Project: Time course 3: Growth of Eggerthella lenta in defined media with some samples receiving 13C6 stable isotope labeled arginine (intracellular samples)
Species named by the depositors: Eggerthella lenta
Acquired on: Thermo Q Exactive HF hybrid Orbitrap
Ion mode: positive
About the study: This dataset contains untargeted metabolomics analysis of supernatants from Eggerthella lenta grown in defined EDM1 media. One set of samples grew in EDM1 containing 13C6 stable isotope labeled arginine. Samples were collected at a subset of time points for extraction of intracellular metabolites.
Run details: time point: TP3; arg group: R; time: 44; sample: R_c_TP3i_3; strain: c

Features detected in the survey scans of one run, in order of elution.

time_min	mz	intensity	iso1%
3.90	160.1333	6.6e4	-
3.90	371.3160	4.8e4	-
3.92	197.1683	1.1e5	-
3.92	214.0636	9.0e4	-
3.93	105.9539	3.3e5	-
3.93	214.0699	2.7e5	-
3.93	214.1192	1.0e5	-
3.93	198.1973	9.4e4	-
3.93	214.0536	8.6e4	-
3.93	304.2847	8.6e4	-
3.93	331.9159	7.0e4	-
3.93	140.9667	5.2e4	-
3.93	141.9909	5.1e4	-
3.94	99.0138	5.7e4	-
3.94	99.9690	4.1e4	-
3.94	432.2383	4.1e4	-
3.97	196.2221	6.3e4	-
3.97	494.8125	4.9e4	-
3.97	437.7966	4.4e4	-
3.97	183.0324	4.2e4	-
3.98	196.1805	2.7e5	-
3.98	198.1769	2.5e5	-
3.98	196.1782	2.0e5	-
3.98	215.1049	1.1e5	-
3.98	198.1956	8.9e4	-
3.98	140.9667	4.7e4	-
3.98	210.1849	4.6e4	-
3.98	300.2018	4.3e4	-
3.99	99.5124	1.9e5	-
3.99	140.1073	1.4e5	-
4.00	441.7886	1.1e5	-
4.00	176.1439	4.4e4	-
4.00	170.1290	4.1e4	-
4.02	214.0337	2.9e5	-
4.02	228.0083	4.2e4	-
4.03	196.1189	7.0e4	-
4.03	277.8604	4.4e4	-
4.03	194.1181	4.2e4	-
4.03	200.1848	4.1e4	-
4.03	182.1539	4.0e4	-
4.04	128.1072	1.6e5	-
4.04	182.9763	1.5e5	-
4.05	77.0390	5.6e5	9
4.05	162.0585	1.2e5	-
4.05	197.1681	1.0e5	-
4.05	278.1859	5.8e4	-
4.05	442.2899	5.5e4	-
4.06	190.1437	2.4e5	-
4.06	223.0543	6.0e4	-
4.06	302.1963	5.5e4	-
4.06	536.1652	4.0e4	-
4.06	215.1507	3.9e4	-
4.07	118.0682	4.7e4	-
4.07	183.9818	4.3e4	-
4.08	214.9777	8.4e4	-
4.08	213.2073	8.0e4	-
4.08	214.2041	5.4e4	-
4.09	198.1769	2.7e5	-
4.09	99.9691	4.5e4	-
4.10	92.0370	5.5e5	-
4.11	158.0241	9.1e4	-
4.11	87.0042	5.3e4	-
4.12	214.0697	2.4e5	-
4.12	214.1503	1.6e5	-
4.12	144.9887	6.2e4	-
4.12	227.2196	4.9e4	-
4.14	77.0389	6.2e5	-
4.14	214.0324	2.9e5	-
4.14	214.1437	1.6e5	-
4.14	214.1151	1.1e5	-
4.14	197.1683	9.1e4	-
4.14	214.1262	7.5e4	-
4.14	260.2589	7.3e4	-
4.14	108.5176	6.2e4	-
4.14	182.9401	5.6e4	-
4.14	154.1228	4.4e4	-
4.14	143.1180	4.0e4	-
4.16	214.1329	7.7e4	-
4.16	214.0510	7.5e4	-
4.17	196.1615	2.4e5	-
4.17	114.1279	2.1e5	-
4.17	214.0536	8.5e4	-
4.18	214.0568	7.3e4	-
4.19	239.1756	6.8e5	12
4.19	141.9890	5.7e4	-
4.19	277.8603	4.3e4	-
4.20	86.0965	6.1e5	-
4.20	233.1219	6.3e4	-
4.20	218.0911	4.7e4	-
4.20	214.0452	4.7e4	-
4.20	215.1506	3.9e4	-
4.21	214.9762	6.9e4	-
4.21	140.9667	4.3e4	-
4.22	61.0399	4.9e5	-
4.22	333.2114	6.7e4	-
4.22	200.0744	4.9e4	-
4.23	60.0446	5.8e5	-
4.23	198.1769	2.7e5	-
4.23	215.1052	9.4e4	-
4.23	141.9893	6.5e4	-
